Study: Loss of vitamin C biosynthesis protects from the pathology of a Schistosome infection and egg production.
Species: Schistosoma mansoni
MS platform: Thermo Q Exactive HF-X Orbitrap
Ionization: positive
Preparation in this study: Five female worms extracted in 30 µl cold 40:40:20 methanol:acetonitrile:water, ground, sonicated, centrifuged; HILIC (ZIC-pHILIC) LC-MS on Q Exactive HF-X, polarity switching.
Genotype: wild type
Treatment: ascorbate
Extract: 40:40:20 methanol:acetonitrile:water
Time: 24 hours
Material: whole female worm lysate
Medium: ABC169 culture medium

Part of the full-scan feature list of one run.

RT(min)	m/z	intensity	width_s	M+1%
2.71	530.322	2.2e6	5	-
2.71	161.091	1.7e6	9	-
2.71	263.141	1.5e6	5	-
2.71	80.049	1.3e6	6	-
2.71	444.368	1.3e6	5	-
2.71	130.086	1.3e6	5	-
2.71	225.400	1.2e6	6	-
2.71	478.327	1.2e6	6	-
2.71	265.154	1.0e6	5	-
2.71	452.312	9.6e5	6	-
2.71	160.096	9.0e5	5	-
2.71	124.083	9.0e5	6	-
2.71	125.071	8.2e5	7	-
2.71	627.532	8.1e5	6	-
2.71	298.346	7.8e5	6	-
2.71	300.469	6.8e5	5	-
2.71	144.065	6.4e5	3	-
2.71	119.060	6.3e5	10	-
2.71	496.548	6.1e5	6	-
2.71	346.331	5.8e5	10	-
2.71	302.305	4.7e5	7	-
2.71	84.044	4.0e5	23	-
2.71	77.866	3.7e5	8	-
2.71	218.174	3.1e5	11	-
2.71	77.877	2.7e5	14	-
2.73	188.128	2.2e6	5	-
2.73	147.076	2.1e6	7	-
2.73	341.304	1.6e6	11	-
2.73	480.307	1.5e6	3	-
2.73	502.292	7.3e5	6	-
2.73	94.065	5.7e5	7	-
2.73	176.127	4.8e5	6	-
2.74	298.096	1.4e6	6	-
2.74	245.091	8.4e5	7	-
2.76	167.092	1.3e6	7	-
2.76	136.061	8.8e5	15	-
2.78	840.573	8.5e5	7	38
2.78	838.558	5.1e5	5	-
2.78	812.541	4.0e5	11	-
2.78	113.071	3.2e5	8	-
2.78	111.055	3.2e5	57	-
2.78	100.112	2.0e5	9	-
2.80	251.149	1.7e6	11	14
2.80	134.117	1.3e6	19	-
2.80	836.541	4.5e5	10	-
2.82	104.070	1.2e6	20	-
2.82	122.081	1.1e6	33	-
2.82	188.070	9.5e5	8	-
2.82	234.076	7.3e5	12	-
2.82	150.055	7.3e5	19	-
2.82	214.090	5.5e5	9	-
2.82	233.149	5.3e5	16	-
2.82	352.197	4.3e5	6	-
2.82	110.071	3.8e5	9	-
2.82	862.629	3.1e5	10	-
2.82	316.320	2.5e5	9	-
2.82	353.116	2.3e5	16	-
2.82	104.992	2.1e5	7	-
2.82	229.154	2.1e5	8	-
2.82	236.116	1.9e5	10	-
2.82	286.310	1.6e5	6	-
2.84	239.105	5.5e5	8	-
2.84	387.179	2.8e5	14	-
2.84	804.549	2.2e5	11	-
2.86	105.042	1.9e6	16	-
2.86	118.097	1.1e6	6	-
2.86	832.581	5.9e5	14	58
2.86	176.139	5.8e5	7	-
2.86	637.303	4.7e5	24	-
2.86	117.102	2.4e5	11	-
2.88	99.055	8.3e5	24	-
2.90	74.060	1.2e6	39	-
2.91	168.065	1.3e6	19	-
2.91	120.081	3.8e5	6	-
2.91	199.180	2.4e5	12	-
2.93	150.112	1.3e6	28	-
2.93	305.123	5.4e5	34	-
2.93	148.042	2.1e5	15	-
2.95	189.123	6.5e5	8	-
2.95	162.112	6.5e5	20	-
3.01	219.133	6.3e5	11	-
3.01	80.049	1.7e5	12	-
3.03	282.278	1.2e6	18	-
3.05	768.552	3.2e5	15	-
3.05	772.618	2.6e5	16	-
3.05	627.532	2.2e5	7	-
3.05	641.448	1.9e5	10	-
3.07	119.083	1.7e6	25	-
3.07	171.112	1.0e6	30	-
3.07	95.060	1.0e6	27	-
3.07	482.322	8.0e5	22	-
3.07	250.050	7.2e5	20	-
3.07	759.571	4.5e5	24	-
3.07	804.548	3.0e5	10	-
3.07	166.097	3.0e5	24	-
3.07	117.102	2.9e5	9	-
3.07	746.604	2.9e5	23	-
3.07	423.180	2.6e5	9	-
3.07	546.398	1.7e5	9	-
3.08	220.117	6.2e5	37	-
3.08	203.139	3.6e5	28	-
3.08	243.182	3.6e5	8	-
3.08	734.566	3.4e5	17	-
3.08	232.173	1.6e5	9	-
3.10	90.091	5.5e5	33	-
3.10	445.119	4.0e5	34	36
3.10	212.101	2.3e5	10	-
3.10	235.171	1.6e5	17	-
3.12	360.361	2.4e6	18	-
3.12	130.159	1.6e6	11	-
3.12	329.173	1.3e6	22	-
3.12	812.607	4.9e5	25	-
3.12	781.555	3.6e5	16	-
3.12	796.583	3.5e5	12	-
3.12	431.246	3.4e5	10	-
3.12	478.320	2.7e5	14	-
3.12	724.526	2.5e5	23	-
3.12	654.329	2.0e5	18	-
3.12	783.634	1.7e5	11	-
3.12	172.152	1.5e5	7	-
3.14	858.598	2.2e5	28	-
3.16	118.096	1.1e6	39	-
3.16	246.205	1.9e5	11	-
3.18	118.076	1.4e6	12	-
3.18	832.582	8.0e5	20	-
3.18	784.578	7.7e5	27	-
3.18	837.618	7.2e5	15	-
3.18	117.749	6.2e5	32	-
3.18	215.256	4.7e5	12	-
3.18	371.100	3.9e5	17	-
3.18	344.159	3.5e5	25	-
3.18	508.374	2.7e5	11	-
3.18	98.984	2.6e5	11	-
3.18	258.150	2.6e5	5	-
3.18	814.628	2.6e5	10	-
3.18	354.284	2.5e5	18	-
3.20	118.093	2.0e6	5	29
3.20	298.346	1.1e6	18	-
3.20	342.307	5.2e5	24	-
3.20	170.128	3.3e5	24	-
3.20	72.081	2.7e5	25	-
3.20	262.201	2.5e5	12	-
3.20	744.588	2.2e5	17	-
3.22	272.294	2.3e6	16	22
3.22	334.337	7.7e5	30	-
3.22	361.365	6.8e5	16	-
3.22	302.304	6.2e5	10	-
3.22	523.358	2.3e5	7	-
3.24	355.062	1.0e6	16	-
3.24	225.401	8.3e5	19	-
3.24	149.023	4.0e5	16	-
3.24	117.734	3.1e5	40	-
3.24	212.102	3.0e5	14	-
3.24	77.821	2.7e5	43	-
3.25	124.087	2.7e6	14	-
3.25	236.168	2.1e6	23	-
3.25	91.054	1.2e6	14	-
3.25	221.169	9.0e5	14	-
3.25	114.066	5.3e5	12	-
3.25	116.107	4.9e5	15	-
3.25	300.470	3.3e5	35	-
3.25	226.179	2.8e5	17	-
3.25	81.045	2.7e5	34	-
3.27	188.070	1.7e6	22	-
3.27	195.076	4.7e5	12	-
3.27	141.071	3.7e5	20	-
3.29	74.097	7.7e5	9	-
3.31	104.107	2.7e6	5	-
3.31	105.042	1.9e6	9	-
3.31	102.091	9.3e5	6	-
3.31	112.087	7.0e5	39	-
3.31	104.992	3.5e5	11	-
3.33	284.342	2.0e6	8	-
3.33	284.244	7.2e5	16	-
3.33	318.291	6.8e5	16	-
3.33	71.082	5.4e5	21	-
3.33	179.125	4.0e5	28	-
3.33	76.074	2.7e5	15	-
3.33	284.370	2.6e5	18	-
3.35	346.331	6.1e5	14	-
3.35	338.260	4.4e5	11	-
3.35	77.810	2.6e5	24	-
3.35	312.362	2.3e5	14	-
3.35	663.453	2.0e5	13	-
3.37	77.878	1.8e5	18	-
3.39	212.237	1.3e6	16	-
3.39	304.310	1.3e6	15	-
3.39	412.319	8.8e5	15	-
3.39	304.201	6.9e5	17	-
3.39	304.313	5.5e5	16	-
3.39	240.268	3.9e5	18	-
3.39	258.169	2.6e5	9	-
3.41	247.166	1.4e6	21	-
3.41	623.314	1.2e6	10	-
3.41	270.315	1.1e6	26	23
3.41	346.309	7.7e5	18	-
3.41	304.398	5.8e5	19	-
3.41	565.312	3.3e5	27	-
3.41	282.315	3.0e5	13	-
3.41	81.070	2.6e5	13	-
